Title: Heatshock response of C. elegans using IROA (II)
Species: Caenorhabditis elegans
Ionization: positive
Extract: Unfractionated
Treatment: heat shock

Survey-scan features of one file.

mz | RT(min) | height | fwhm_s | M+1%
84.0808 | 1.19 | 2.1e7 | 2 | -
198.0876 | 1.21 | 1.3e9 | 5 | -
206.1140 | 1.21 | 1.1e9 | 4 | 1
205.1109 | 1.21 | 7.2e8 | 4 | -
199.0908 | 1.21 | 5.5e8 | 5 | 22
204.1076 | 1.21 | 2.6e8 | 4 | -
203.1042 | 1.21 | 5.7e7 | 4 | -
115.0882 | 1.22 | 2.5e7 | 4 | -
131.1180 | 1.26 | 3.2e7 | 3 | -
84.0808 | 1.26 | 2.4e7 | 8 | -
135.1313 | 1.26 | 2.3e7 | 4 | -
79.0213 | 1.38 | 5.0e7 | 1 | 3
72.0809 | 1.38 | 2.8e7 | 2 | -
76.0942 | 1.40 | 6.7e7 | 4 | -
122.0997 | 1.40 | 1.0e8 | 4 | -
119.0897 | 1.40 | 7.8e7 | 5 | 15
123.1030 | 1.41 | 3.5e8 | 5 | 0
118.0863 | 1.41 | 3.0e8 | 4 | -
76.0943 | 1.41 | 6.5e7 | 2 | -
79.0213 | 1.41 | 5.7e7 | 3 | -
72.0809 | 1.41 | 3.9e7 | 4 | -
156.0976 | 1.56 | 2.2e7 | 4 | -
150.0775 | 1.56 | 2.5e7 | 4 | -
168.0991 | 1.59 | 2.4e7 | 3 | 8
167.0928 | 1.59 | 4.6e7 | 4 | -
189.1235 | 1.60 | 6.1e7 | 5 | -
197.1502 | 1.60 | 4.0e7 | 4 | -
190.1268 | 1.60 | 2.6e7 | 4 | -
196.1469 | 1.60 | 2.4e7 | 5 | -
132.1101 | 1.63 | 2.2e7 | 3 | -
130.0976 | 1.64 | 5.8e7 | 4 | 18
135.1143 | 1.64 | 3.2e7 | 4 | -
141.0785 | 1.66 | 4.1e7 | 1 | -
141.0785 | 1.68 | 9.1e7 | 2 | -
140.0753 | 1.68 | 2.8e7 | 2 | -
136.0619 | 1.69 | 9.2e7 | 3 | -
137.0652 | 1.69 | 2.6e7 | 3 | 16
84.0808 | 1.71 | 2.1e7 | 7 | -
157.0734 | 1.71 | 1.3e8 | 3 | -
156.0701 | 1.71 | 4.0e7 | 3 | -
152.0567 | 1.72 | 1.3e8 | 3 | -
153.0601 | 1.72 | 3.5e7 | 3 | 14
213.1532 | 1.73 | 2.3e7 | 4 | -
155.0751 | 1.74 | 6.7e7 | 4 | -
150.0585 | 1.74 | 5.4e7 | 4 | -
154.0718 | 1.74 | 2.4e7 | 4 | -
217.1296 | 1.75 | 4.0e7 | 4 | -
225.1563 | 1.75 | 2.1e7 | 4 | -
130.0595 | 1.77 | 3.8e8 | 3 | 0
124.0395 | 1.78 | 4.9e8 | 3 | -
129.0561 | 1.78 | 1.5e8 | 3 | -
125.0427 | 1.78 | 1.5e8 | 3 | 16
128.0528 | 1.78 | 3.6e7 | 3 | -
84.0808 | 1.79 | 2.2e7 | 6 | -
133.1050 | 1.81 | 3.5e7 | 3 | 3
130.0864 | 1.83 | 3.0e8 | 4 | -
135.1028 | 1.83 | 1.4e8 | 4 | 1
131.0896 | 1.83 | 8.0e7 | 4 | 2
134.0997 | 1.83 | 5.2e7 | 4 | -
84.0808 | 1.86 | 2.2e7 | 3 | -
203.1392 | 1.88 | 2.2e7 | 4 | -
84.0808 | 1.91 | 3.0e7 | 5 | -
348.0705 | 1.93 | 8.6e7 | 3 | -
358.1037 | 1.93 | 6.5e7 | 3 | -
349.0738 | 1.93 | 4.5e7 | 3 | 27
357.1004 | 1.93 | 4.4e7 | 3 | -
145.1336 | 1.95 | 2.4e7 | 4 | -
139.0503 | 1.98 | 9.1e7 | 4 | 1
145.0704 | 1.98 | 6.0e7 | 3 | -
140.0536 | 1.98 | 2.4e7 | 4 | 1
144.0671 | 1.98 | 2.0e7 | 4 | -
129.0755 | 2.01 | 3.4e7 | 3 | -
123.0554 | 2.01 | 3.6e7 | 3 | -
84.0808 | 2.02 | 2.9e7 | 4 | -
129.0523 | 2.19 | 2.1e7 | 4 | 5
84.0808 | 2.19 | 2.3e7 | 2 | -
135.0667 | 2.27 | 3.2e7 | 8 | -
130.0500 | 2.27 | 5.7e7 | 8 | -
84.0808 | 2.34 | 2.4e7 | 3 | -
137.0459 | 2.34 | 2.2e7 | 4 | -
181.1084 | 2.41 | 2.2e7 | 4 | 10
84.0808 | 2.41 | 2.1e7 | 3 | -
84.0809 | 2.46 | 2.0e7 | 1 | -
84.0809 | 2.49 | 2.2e7 | 3 | -
84.0808 | 2.58 | 2.3e7 | 6 | -
84.0808 | 2.60 | 2.3e7 | 7 | -
139.0502 | 2.67 | 6.4e7 | 3 | 0
121.0397 | 2.67 | 3.5e7 | 3 | 7
84.0808 | 2.71 | 2.4e7 | 5 | -
101.0234 | 2.71 | 2.0e7 | 5 | -
171.1492 | 2.74 | 5.7e7 | 4 | 9
262.1286 | 2.75 | 4.3e7 | 4 | -
263.1319 | 2.75 | 2.4e7 | 4 | 28
86.0964 | 2.85 | 5.9e7 | 2 | -
91.1132 | 2.87 | 5.4e7 | 1 | -
138.1220 | 2.88 | 3.2e8 | 5 | 0
132.1020 | 2.88 | 3.1e8 | 5 | -
137.1188 | 2.88 | 1.1e8 | 5 | -
133.1053 | 2.88 | 9.2e7 | 5 | 0
86.0964 | 2.88 | 6.7e7 | 4 | 0
91.1132 | 2.88 | 6.1e7 | 5 | -
136.1155 | 2.88 | 2.4e7 | 5 | -
153.0407 | 2.93 | 2.1e7 | 4 | -
171.0891 | 2.99 | 3.4e7 | 5 | -
172.0924 | 2.99 | 8.0e7 | 5 | -
166.0724 | 3.00 | 8.9e7 | 5 | -
167.0757 | 3.00 | 2.9e7 | 5 | 16
86.0964 | 3.07 | 2.0e7 | 1 | -
86.0965 | 3.09 | 7.7e7 | 3 | -
87.0998 | 3.10 | 2.0e7 | 3 | -
132.1020 | 3.10 | 4.2e8 | 6 | -
138.1220 | 3.10 | 4.0e8 | 6 | -
137.1188 | 3.10 | 1.3e8 | 6 | -
133.1053 | 3.10 | 1.2e8 | 6 | 17
91.1132 | 3.10 | 6.7e7 | 3 | -
136.1155 | 3.10 | 3.9e7 | 6 | -
86.0965 | 3.11 | 7.6e7 | 4 | -
90.1099 | 3.11 | 2.3e7 | 3 | -
91.1132 | 3.12 | 6.5e7 | 3 | -
180.1632 | 3.14 | 2.0e7 | 6 | -
191.1113 | 3.21 | 1.2e8 | 6 | 0
182.0813 | 3.21 | 9.7e7 | 6 | -
190.1080 | 3.21 | 6.0e7 | 6 | -
183.0846 | 3.21 | 4.4e7 | 6 | 23
84.0808 | 3.68 | 3.4e7 | 13 | -
84.0809 | 3.74 | 3.5e7 | 2 | -
84.0808 | 3.75 | 3.6e7 | 2 | -
84.0809 | 3.81 | 5.8e7 | 1 | -
166.0724 | 3.82 | 1.7e8 | 3 | -
172.0923 | 3.82 | 1.7e8 | 3 | -
171.0891 | 3.82 | 7.0e7 | 2 | -
167.0756 | 3.82 | 5.7e7 | 3 | 16
123.0804 | 3.82 | 4.1e7 | 3 | 9
84.0808 | 3.82 | 6.3e7 | 2 | -
241.1546 | 3.84 | 2.9e7 | 9 | -
84.0808 | 3.85 | 6.7e7 | 2 | -
100.0757 | 3.85 | 3.1e7 | 5 | -
294.1197 | 3.86 | 2.5e7 | 2 | -
306.1600 | 3.86 | 2.4e7 | 2 | -
227.1688 | 3.89 | 9.7e7 | 3 | -
84.0809 | 3.89 | 8.3e7 | 3 | -
218.1388 | 3.90 | 2.4e8 | 3 | -
219.1421 | 3.90 | 1.2e8 | 3 | 24
228.1722 | 3.90 | 1.1e8 | 3 | -
226.1655 | 3.90 | 5.2e7 | 3 | -
225.1622 | 3.90 | 2.2e7 | 3 | -
100.0757 | 3.91 | 4.7e7 | 3 | -
269.0880 | 3.91 | 3.4e7 | 3 | -
279.1216 | 3.91 | 2.9e7 | 3 | 3
137.0459 | 3.92 | 1.3e8 | 3 | 2
142.0626 | 3.92 | 1.3e8 | 3 | 3
141.0593 | 3.92 | 4.1e7 | 3 | -
138.0493 | 3.92 | 3.7e7 | 3 | 3
84.0808 | 3.93 | 8.0e7 | 2 | -
159.1129 | 3.93 | 2.4e7 | 3 | -
182.0674 | 3.95 | 3.4e7 | 2 | -
188.0874 | 3.95 | 3.1e7 | 2 | -
84.0808 | 3.96 | 7.8e7 | 2 | -
100.0758 | 3.97 | 8.8e7 | 3 | -
122.0966 | 4.02 | 6.0e7 | 7 | 9
100.0762 | 4.03 | 9.0e7 | 1 | -
84.0810 | 4.05 | 8.7e7 | 1 | -
100.0758 | 4.06 | 1.1e8 | 2 | -
84.0810 | 4.07 | 8.6e7 | 4 | -
100.0757 | 4.09 | 1.3e8 | 3 | 0
84.0808 | 4.10 | 1.1e8 | 5 | -
158.0899 | 4.12 | 2.2e7 | 3 | -
166.0863 | 4.13 | 2.0e9 | 3 | -
175.1163 | 4.13 | 2.0e9 | 2 | 0
174.1131 | 4.13 | 9.8e8 | 2 | -
167.0896 | 4.13 | 9.0e8 | 3 | -
120.0808 | 4.13 | 7.0e8 | 3 | -
128.1076 | 4.13 | 5.6e8 | 3 | -
121.0841 | 4.13 | 2.8e8 | 3 | 0
127.1043 | 4.13 | 2.6e8 | 3 | -
173.1099 | 4.13 | 2.4e8 | 3 | -
168.0929 | 4.13 | 2.0e8 | 3 | -
126.1010 | 4.13 | 5.9e7 | 3 | -
122.0875 | 4.13 | 5.8e7 | 3 | -
172.1064 | 4.13 | 4.7e7 | 3 | -
149.0598 | 4.13 | 2.7e7 | 3 | -
111.0811 | 4.13 | 2.1e7 | 3 | -
170.0996 | 4.13 | 2.1e7 | 3 | -
169.0963 | 4.13 | 4.6e7 | 3 | -
84.0808 | 4.16 | 1.1e8 | 2 | -
100.0757 | 4.17 | 1.5e8 | 2 | 0
100.0757 | 4.20 | 1.5e8 | 4 | -
84.0808 | 4.20 | 1.0e8 | 2 | -
195.1228 | 4.20 | 4.8e7 | 3 | 8
84.0809 | 4.21 | 9.8e7 | 1 | -
84.0808 | 4.25 | 1.2e8 | 3 | 6
229.1481 | 4.26 | 8.0e7 | 3 | 1
228.1448 | 4.26 | 5.6e7 | 3 | -
221.1213 | 4.26 | 5.0e7 | 3 | 23
242.0998 | 4.26 | 2.9e7 | 3 | -
220.1181 | 4.26 | 1.1e8 | 3 | -
227.1414 | 4.26 | 2.3e7 | 3 | -
100.0757 | 4.27 | 1.5e8 | 5 | -
84.0808 | 4.28 | 1.1e8 | 3 | -
205.1271 | 4.28 | 3.9e7 | 3 | 1
